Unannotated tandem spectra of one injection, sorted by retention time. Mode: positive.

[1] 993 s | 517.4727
{"data": [[98.0372, 5], [123.1164, 40], [362.2228, 6], [378.3372, 18], [444.3836, 100], [511.2513, 5], [517.4726, 26]]}

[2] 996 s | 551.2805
{"data": [[104.9724, 4], [160.9815, 18], [202.9923, 6], [251.0519, 5], [301.2111, 22], [401.9237, 5], [475.0734, 4], [491.2617, 11], [533.2707, 22], [551.2808, 100]]}

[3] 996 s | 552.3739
{"data": [[160.9817, 84], [302.2158, 82], [427.9975, 50], [463.9763, 51], [484.6740, 55], [492.2675, 72], [533.6727, 58], [534.2729, 100]]}

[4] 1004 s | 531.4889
{"data": [[123.1162, 32], [193.2123, 6], [261.2155, 6], [392.3525, 37], [430.4017, 6], [458.3994, 100], [531.4904, 29]]}

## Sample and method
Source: Sorghum bicolor
Mass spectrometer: Orbitrap Fusion
Sample: method: HSS T3 reversed-phase LC, positive ESI, Orbitrap Fusion; material: root; strain: accession PI56
Project: Sorghum Root Metabolomics
Tags: Sorghum, root, plant
